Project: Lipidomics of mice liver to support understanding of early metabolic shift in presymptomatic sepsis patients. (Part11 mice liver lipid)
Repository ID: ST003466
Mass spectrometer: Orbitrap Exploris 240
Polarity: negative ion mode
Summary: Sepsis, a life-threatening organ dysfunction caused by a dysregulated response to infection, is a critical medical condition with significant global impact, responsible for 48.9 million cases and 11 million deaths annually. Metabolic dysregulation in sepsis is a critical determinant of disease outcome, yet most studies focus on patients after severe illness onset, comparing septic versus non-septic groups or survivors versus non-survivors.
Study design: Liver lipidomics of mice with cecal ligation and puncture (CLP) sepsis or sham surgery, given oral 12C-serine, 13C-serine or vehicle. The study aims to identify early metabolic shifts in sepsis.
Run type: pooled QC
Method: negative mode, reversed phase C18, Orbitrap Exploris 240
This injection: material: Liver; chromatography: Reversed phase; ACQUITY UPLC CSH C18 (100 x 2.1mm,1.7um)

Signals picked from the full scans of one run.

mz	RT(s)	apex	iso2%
288.937	835	3.8e5	-
576.863	835	3.3e5	-
1027.249	836	1.3e6	-
201.071	836	1.1e6	-
1260.286	836	9.2e5	-
877.211	836	7.0e5	-
935.112	836	6.6e5	-
227.494	836	6.2e5	-
1326.195	836	5.3e5	-
1102.187	836	4.4e5	-
938.110	836	3.3e5	-
1101.261	837	1.0e6	83
936.112	837	8.1e5	-
1361.291	837	4.3e5	-
913.661	837	4.2e5	-
1338.194	837	3.5e5	-
1011.201	838	8.1e5	-
1180.176	838	7.6e5	-
508.876	838	3.8e5	-
1267.225	839	1.3e6	-
1303.212	839	2.9e5	-
950.165	839	2.5e5	-
1381.219	839	2.2e5	-
1336.196	839	2.2e5	-
1131.135	839	1.4e5	-
1208.170	839	4.7e5	-
1207.063	839	2.5e5	-
1324.108	839	2.3e5	-
1026.252	839	2.1e5	-
1194.153	840	2.6e5	67
949.164	840	2.4e5	-
1156.186	841	2.2e5	-
1302.209	841	2.1e5	-
995.078	841	5.0e5	82
1040.231	841	2.9e5	-
666.604	841	2.3e5	-
1092.125	841	1.6e5	-
1233.263	842	5.3e5	103
1037.235	842	4.9e5	-
804.106	842	2.5e5	-
972.190	842	1.7e5	-
637.589	842	1.6e5	-
806.103	842	1.6e5	-
341.049	842	1.6e5	-
1319.147	842	1.5e5	-
1125.208	842	8.4e5	103
1120.233	842	8.0e5	48
1114.228	842	7.3e5	-
1217.226	842	2.3e5	-
1144.132	842	2.3e5	-
1215.227	842	2.0e5	-
811.126	842	1.6e5	-
812.127	842	1.4e5	-
442.894	842	1.4e5	-
789.144	843	1.3e6	66
256.955	843	2.3e5	-
1083.241	843	1.5e5	-
1206.262	844	1.2e6	66
749.134	844	1.6e5	-
210.950	844	1.8e5	-
1483.135	845	1.9e5	61
678.604	846	1.3e6	13
668.575	846	5.2e5	41
695.594	846	3.0e5	-
493.242	846	2.1e5	-
1405.127	846	1.9e5	87
710.630	846	1.7e5	-
1278.297	846	1.6e5	89
1180.198	846	3.5e5	-
936.112	846	3.2e5	57
1182.189	846	1.6e5	86
1098.203	847	9.9e5	-
1229.206	847	8.6e5	109
652.588	847	5.3e5	-
935.112	847	2.9e5	-
1174.195	847	2.9e5	-
1225.221	847	2.2e5	84
1224.226	847	1.6e5	-
1348.159	847	1.6e5	-
1215.132	847	1.4e5	-
1151.189	848	1.0e6	-
1139.242	848	4.8e5	94
1185.178	848	4.1e5	105
1343.160	848	2.3e5	-
642.560	848	1.7e5	-
1345.160	848	4.0e5	50
1372.169	848	3.4e5	47
1188.174	848	2.6e5	-
842.672	848	2.4e5	-
389.077	848	2.2e5	-
299.002	848	1.7e5	-
1242.238	849	6.1e5	93
1241.236	849	4.5e5	-
1322.255	849	3.6e5	-
996.078	849	3.4e5	-
995.079	849	3.4e5	-
1364.203	849	2.4e5	-
1286.194	849	2.3e5	45
1366.169	849	2.0e5	-
221.025	850	3.5e5	-
1284.194	850	2.5e5	-
1361.210	850	2.0e5	-
1283.192	850	1.9e5	-
521.083	850	6.9e5	49
1143.205	850	3.3e5	81
1180.176	850	3.2e5	-
1266.230	851	1.2e6	-
1265.227	851	8.5e5	-
1146.097	851	7.8e5	72
1298.220	851	3.2e5	-
1192.099	851	2.6e5	-
611.132	851	1.8e5	-
1190.235	852	1.4e6	64
789.143	852	1.0e6	46
1057.245	852	6.6e5	-
1145.096	852	6.0e5	-
678.604	852	6.0e5	-
1413.155	852	5.6e5	-
203.074	852	5.5e5	-
1371.159	852	4.5e5	-
1270.231	852	3.8e5	-
1439.307	852	3.6e5	-
729.178	852	3.5e5	-
1009.132	852	3.1e5	95
1011.200	852	3.0e5	-
671.100	852	2.9e5	-
330.837	852	2.9e5	-
227.494	852	2.6e5	-
1420.236	852	2.5e5	-
1474.122	852	2.3e5	-
1441.284	852	2.0e5	-
818.159	852	2.0e5	-
1191.102	852	2.0e5	-
1264.247	852	1.6e5	-
1025.251	852	1.3e6	-
298.047	852	1.2e6	-
1353.189	852	1.2e6	-
1334.304	852	1.2e6	-
1347.324	852	1.1e6	-
1099.272	852	1.0e6	78
1322.536	852	8.5e5	-
1322.120	852	7.7e5	87
1293.227	852	7.6e5	-
299.044	852	7.2e5	-
1437.307	852	6.6e5	-
1101.192	852	5.9e5	-
1429.118	852	5.6e5	-
951.233	852	5.5e5	-
1435.311	852	4.4e5	-
201.071	852	4.4e5	-
595.101	852	3.6e5	-
1355.302	852	3.4e5	96
803.196	852	2.9e5	-
1314.197	852	2.7e5	-
1040.218	852	2.6e5	-
330.588	852	2.4e5	-
1443.267	852	2.3e5	-
331.087	852	2.1e5	-
950.165	852	2.1e5	-
1410.211	852	2.0e5	-
1489.088	852	2.0e5	-
877.214	852	1.9e5	-
1039.218	852	1.8e5	-
949.163	852	1.8e5	-
203.087	853	9.3e5	-
927.677	853	7.9e5	-
445.084	853	6.0e5	-
461.116	853	6.0e5	-
952.234	853	5.8e5	-
1403.190	853	4.5e5	-
1129.264	853	4.2e5	101
1427.117	853	4.2e5	-
995.665	853	3.4e5	-
1463.210	853	2.6e5	-
1449.208	853	2.5e5	-
1434.317	853	2.1e5	-
492.897	853	2.1e5	-
1071.168	853	1.6e5	-
1473.124	853	1.5e5	-
507.121	854	3.8e5	-
440.889	854	3.6e5	-
1402.192	854	3.1e5	-
1353.316	854	2.9e5	-
817.159	854	2.3e5	-
1437.209	854	1.9e5	-
727.108	854	1.8e5	-
249.978	854	2.0e5	-
1411.214	855	2.8e5	-
1454.261	855	2.0e5	-
1244.244	856	3.6e5	45
1445.253	856	3.1e5	64
1243.242	856	2.8e5	-
685.543	856	2.0e5	-
1320.262	856	1.8e5	-
1434.217	856	1.8e5	-
491.359	856	1.4e5	-
893.155	856	6.7e5	-
894.156	856	6.1e5	50
1284.195	856	4.2e5	-
1288.189	856	2.0e5	-
